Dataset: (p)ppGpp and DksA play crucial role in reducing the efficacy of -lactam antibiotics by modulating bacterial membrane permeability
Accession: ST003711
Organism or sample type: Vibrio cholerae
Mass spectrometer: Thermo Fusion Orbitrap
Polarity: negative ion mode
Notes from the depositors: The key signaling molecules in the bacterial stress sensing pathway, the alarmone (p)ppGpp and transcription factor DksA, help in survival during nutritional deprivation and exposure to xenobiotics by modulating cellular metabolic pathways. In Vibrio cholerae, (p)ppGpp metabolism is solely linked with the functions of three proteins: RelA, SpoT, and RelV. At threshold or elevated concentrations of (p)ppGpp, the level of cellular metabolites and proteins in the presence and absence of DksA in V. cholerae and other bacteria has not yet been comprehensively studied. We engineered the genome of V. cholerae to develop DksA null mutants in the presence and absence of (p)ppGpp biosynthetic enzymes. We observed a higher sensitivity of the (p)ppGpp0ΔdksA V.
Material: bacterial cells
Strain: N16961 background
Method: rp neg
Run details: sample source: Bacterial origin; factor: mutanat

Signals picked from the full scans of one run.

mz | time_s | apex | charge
365.885 | 772 | 5.8e3 | -
482.900 | 772 | 4.9e3 | -
101.934 | 772 | 3.9e3 | -
146.046 | 772 | 3.4e3 | -
193.952 | 772 | 2.5e3 | -
96.960 | 774 | 3.6e4 | -
238.937 | 774 | 6.0e3 | -
409.006 | 774 | 5.6e3 | -
561.541 | 774 | 3.3e3 | -
218.932 | 774 | 2.7e3 | -
91.235 | 776 | 7.7e3 | -
90.773 | 776 | 7.1e3 | -
406.903 | 776 | 5.2e3 | -
255.233 | 776 | 3.1e3 | -
169.051 | 776 | 3.0e3 | -
426.023 | 776 | 2.9e3 | -
162.839 | 777 | 3.7e4 | -
595.664 | 777 | 2.6e4 | -
314.953 | 777 | 3.5e3 | -
348.859 | 777 | 2.9e3 | -
257.959 | 779 | 8.9e3 | -
507.876 | 779 | 3.8e3 | -
153.900 | 779 | 3.4e3 | -
140.035 | 779 | 3.0e3 | -
90.994 | 783 | 1.1e4 | -
418.889 | 783 | 4.3e3 | -
364.896 | 783 | 4.1e3 | -
281.925 | 783 | 4.0e3 | -
187.934 | 783 | 3.7e3 | -
88.012 | 783 | 2.8e3 | -
85.029 | 785 | 3.1e3 | -
96.969 | 786 | 3.8e4 | -
90.995 | 786 | 1.1e4 | -
596.667 | 786 | 4.8e3 | -
391.915 | 786 | 4.6e3 | -
236.937 | 786 | 4.3e3 | -
354.945 | 786 | 3.8e3 | -
254.976 | 786 | 3.4e3 | -
238.957 | 788 | 5.1e3 | -
155.071 | 788 | 4.6e3 | -
440.912 | 788 | 4.2e3 | -
392.930 | 788 | 3.9e3 | -
292.958 | 788 | 3.3e3 | -
220.845 | 788 | 2.1e3 | -
82.972 | 790 | 3.1e4 | -
196.944 | 790 | 1.5e4 | -
203.886 | 790 | 4.8e3 | -
361.872 | 790 | 4.2e3 | -
232.945 | 790 | 4.0e3 | -
396.907 | 790 | 3.8e3 | -
250.145 | 790 | 3.4e3 | -
285.943 | 790 | 3.2e3 | -
338.916 | 792 | 4.7e3 | -
156.030 | 792 | 3.4e3 | -
91.015 | 793 | 1.2e4 | -
91.235 | 793 | 8.4e3 | -
114.990 | 793 | 8.1e3 | -
111.009 | 793 | 3.8e3 | -
218.931 | 793 | 3.6e3 | -
442.053 | 793 | 3.2e3 | -
376.904 | 793 | 2.9e3 | -
554.891 | 793 | 2.6e3 | -
342.948 | 795 | 1.0e4 | -
314.914 | 795 | 5.2e3 | -
433.837 | 795 | 3.0e3 | -
112.971 | 795 | 2.4e3 | -
82.972 | 797 | 3.0e4 | -
91.014 | 797 | 1.6e4 | -
138.860 | 797 | 4.5e3 | -
377.006 | 797 | 4.3e3 | -
112.023 | 797 | 4.0e3 | -
124.040 | 797 | 3.8e3 | -
157.863 | 797 | 3.4e3 | -
426.023 | 797 | 3.3e3 | -
180.900 | 799 | 3.4e4 | -
197.890 | 799 | 2.4e4 | -
102.949 | 799 | 2.0e4 | -
216.877 | 799 | 1.9e4 | -
136.863 | 799 | 1.9e4 | -
172.868 | 799 | 1.7e4 | -
191.855 | 799 | 1.5e4 | -
163.929 | 799 | 1.2e4 | -
126.881 | 799 | 1.1e4 | -
248.887 | 799 | 8.0e3 | -
191.932 | 799 | 7.4e3 | -
143.865 | 799 | 7.2e3 | -
160.844 | 799 | 5.7e3 | -
511.853 | 799 | 4.9e3 | -
141.019 | 799 | 4.6e3 | -
76.012 | 799 | 4.0e3 | -
420.842 | 799 | 3.7e3 | -
383.053 | 799 | 3.0e3 | -
167.973 | 799 | 2.9e3 | -
248.923 | 801 | 4.5e3 | -
221.903 | 801 | 4.0e3 | -
200.965 | 801 | 4.0e3 | -
385.880 | 801 | 3.8e3 | -
212.929 | 801 | 2.8e3 | -
90.993 | 803 | 1.5e4 | -
140.035 | 803 | 4.3e3 | -
